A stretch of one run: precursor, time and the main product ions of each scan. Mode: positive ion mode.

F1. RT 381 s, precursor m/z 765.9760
184.0740:8 579.5345:36 580.5366:53 581.5383:7 623.4996:7 624.5023:100 625.5127:16 758.5694:6

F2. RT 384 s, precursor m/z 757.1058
184.0740:100 185.0787:6 313.2760:4 575.5102:5 599.5021:14

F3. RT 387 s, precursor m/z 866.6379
184.0741:11 808.5824:100 866.6325:18

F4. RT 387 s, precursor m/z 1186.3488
184.0728:13 746.5633:25 758.5688:23 759.5751:6 780.5495:31 781.5480:12 782.5701:17 784.5833:100 785.5810:24 796.5772:11 804.5197:5 804.5558:14 806.5639:82 807.5522:9 807.5836:10 808.5790:44 830.5671:24 1186.3479:67

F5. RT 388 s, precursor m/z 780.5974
184.0733:80 185.0768:5 575.5007:5 597.4852:20 721.4734:26 758.5701:100 759.5708:91

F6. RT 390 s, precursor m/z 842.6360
184.0737:13 784.5825:100 842.6350:14

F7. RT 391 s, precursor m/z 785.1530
86.0983:4 125.0009:10 184.0739:100 184.9637:5 185.0764:14 782.0677:5 783.0696:6

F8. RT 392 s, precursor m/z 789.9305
184.0733:69 185.0778:13 186.0788:17 187.0830:5 605.5508:34 649.5166:14 731.6014:100 772.5917:5 784.5876:9 785.5892:6

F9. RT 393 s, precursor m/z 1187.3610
184.0742:10 747.4984:7 772.5848:16 784.5843:99 785.5882:13 806.5641:100 807.5683:12 808.5817:7 1187.3595:31

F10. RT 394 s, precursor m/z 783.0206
184.0737:100

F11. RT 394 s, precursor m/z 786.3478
125.0000:4 184.0740:100 185.0766:38 186.0783:15 784.0680:8

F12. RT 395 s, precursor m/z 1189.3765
184.0733:11 784.5799:100 785.5880:59 786.5909:19 806.5687:9 807.5626:6 808.5786:32 809.5865:26 810.5966:30

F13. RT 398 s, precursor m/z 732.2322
184.0737:100 185.0757:16

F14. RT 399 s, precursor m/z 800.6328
184.0731:20 742.5726:100

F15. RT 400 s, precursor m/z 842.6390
184.0732:13 784.5820:100 842.6330:18

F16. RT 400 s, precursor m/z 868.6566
184.0735:11 810.5972:100 868.6466:19

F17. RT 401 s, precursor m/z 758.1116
184.0748:100

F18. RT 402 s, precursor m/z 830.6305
184.0746:26 647.4913:4 772.5858:100

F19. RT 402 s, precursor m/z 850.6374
184.0744:15 763.5812:11 792.5889:100 850.6273:24

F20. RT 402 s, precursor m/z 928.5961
184.0751:11 734.5691:100 760.5784:8 928.5974:28

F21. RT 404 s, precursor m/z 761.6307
86.0980:5 125.0005:12 184.0734:100 184.8509:5 184.9629:8 185.0757:39 496.3385:5 497.3427:6 578.5207:4 759.1501:22

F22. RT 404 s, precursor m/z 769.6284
184.0739:61 185.0765:11 628.5353:7 760.5828:100 761.5862:92 762.5858:8

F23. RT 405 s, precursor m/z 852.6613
184.0734:12 794.6019:100 852.6567:12

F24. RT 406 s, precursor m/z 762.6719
125.0003:8 184.0734:100 185.0760:56 186.0777:35 760.1500:16

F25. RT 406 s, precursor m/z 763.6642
184.0738:100 185.0763:49 186.0780:39 187.0810:6 761.1400:8

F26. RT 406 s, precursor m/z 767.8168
184.0727:100 185.0769:8 584.5303:4 625.5266:5 626.5206:58 627.5095:4 627.5350:4 708.4863:4 708.5259:8 757.6178:7 758.5654:29 760.5850:34 765.1292:4

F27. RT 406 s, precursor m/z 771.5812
184.0735:95 185.0754:13 599.5026:12 723.4917:16 760.5844:100 761.5873:13

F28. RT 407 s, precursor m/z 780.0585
184.0733:32 445.2676:2 478.3294:9 479.3328:4 504.3460:13 505.3459:5 577.5069:2 577.5380:2 578.5489:1 596.5463:2 639.5391:4 651.4391:2 651.9349:4 666.2749:3 739.4504:1 739.4796:2 740.4548:2 760.5835:11 761.5760:2 773.5331:2 780.0584:100

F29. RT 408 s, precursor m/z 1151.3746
184.0729:7 723.4984:7 760.5833:87 761.5859:12 782.5651:100 783.5696:11 1151.3586:24

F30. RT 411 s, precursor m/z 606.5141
243.2114:6 261.2233:15 309.2367:4 309.2505:4 311.2597:89 335.2586:52 337.2746:18 571.4720:92 589.4831:59 606.5117:100

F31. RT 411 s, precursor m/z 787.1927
125.0006:7 184.0740:100 185.0765:18 785.0767:7

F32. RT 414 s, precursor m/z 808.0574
184.0736:52 185.0761:6 625.5154:10 749.5080:12 786.5966:78 787.6028:100 788.6031:50

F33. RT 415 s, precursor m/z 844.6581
184.0735:13 786.5968:100 844.6493:15

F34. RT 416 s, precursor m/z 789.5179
184.0745:100 185.0773:47 186.0786:35 187.0815:5 787.0770:10

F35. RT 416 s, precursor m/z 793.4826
651.5250:12 652.5378:100

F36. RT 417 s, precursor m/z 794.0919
184.0740:47 651.5302:9 652.5345:100 653.5419:48 760.5846:13 784.5799:15 786.5937:9 786.6270:4

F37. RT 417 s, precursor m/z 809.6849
184.0743:100 604.5376:5 625.5162:4 626.5151:21 749.5101:5 750.5089:28 786.5977:12 791.6406:5

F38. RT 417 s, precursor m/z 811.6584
125.0011:7 184.0741:100 185.0768:37 809.0010:16

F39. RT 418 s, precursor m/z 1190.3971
184.0737:6 749.5076:7 786.5994:84 787.6000:12 808.5798:100 809.5853:11

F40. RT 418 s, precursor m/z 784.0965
184.0737:100 185.0772:6

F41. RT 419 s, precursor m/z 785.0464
184.0734:100 185.0768:6 760.5849:4 761.5786:4

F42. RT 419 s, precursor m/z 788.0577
125.0003:7 184.0739:100 185.0767:29 785.0761:6

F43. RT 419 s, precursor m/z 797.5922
184.0737:86 185.0757:11 625.5138:11 749.5048:18 786.5992:100 787.6039:10

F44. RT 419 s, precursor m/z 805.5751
125.0029:1 184.0738:5 185.0754:1 502.2676:1 502.3287:12 504.3557:1 506.2961:1 506.3570:10 507.3810:1 523.3281:1 603.5291:5 606.5327:1 622.4976:1 625.5247:1 663.4442:3 664.2823:1 665.4480:2 718.5677:1 746.4908:1 746.5233:1 765.4612:2 765.5054:1 786.5710:2 786.6003:3 787.5869:1 787.6248:2 803.0153:2 805.5721:100

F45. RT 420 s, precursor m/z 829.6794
184.0735:28 465.3453:10 771.6104:14 811.6628:3 829.6756:100

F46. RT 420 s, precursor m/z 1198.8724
184.0753:2 502.3291:1 749.5073:1 768.5533:1 774.6036:1 786.6035:10 787.6102:7 788.6110:6 789.5678:1 789.6059:2 806.0848:1 808.5671:3 808.5955:1 809.5708:1 809.5908:1 810.5928:1 811.6060:1 812.6109:1 824.5665:1 836.6224:1 837.6274:1 1104.7960:1 1108.7744:1 1109.8008:1 1190.3613:2 1190.8673:1 1195.0383:1 1198.8678:100

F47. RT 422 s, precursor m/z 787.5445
125.0003:8 184.0735:100 184.9628:5 185.0762:39 525.3719:4 785.0811:19

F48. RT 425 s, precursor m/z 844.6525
184.0737:12 786.6000:100 844.6505:20

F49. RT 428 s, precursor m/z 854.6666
184.0738:12 796.6208:100 854.6646:21

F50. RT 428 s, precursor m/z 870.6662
184.0742:10 812.6138:100 870.6679:13

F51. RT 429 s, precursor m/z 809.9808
125.0026:4 184.0735:100 626.5230:7 750.5142:10

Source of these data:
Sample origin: Homo sapiens
Study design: Plasma from patients with treatment-resistant depression undergoing electroconvulsive therapy was profiled by untargeted LC-MS. Samples were taken before the first ECT treatment and about 3 weeks later, before the tenth treatment, to look for biomarkers of treatment response.
Treatment: electroconvulsive therapy
Material: blood plasma
Time: about 3 weeks, before tenth ECT
Clinical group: treatment-resistant depression
Method: QTOF positive mode
Data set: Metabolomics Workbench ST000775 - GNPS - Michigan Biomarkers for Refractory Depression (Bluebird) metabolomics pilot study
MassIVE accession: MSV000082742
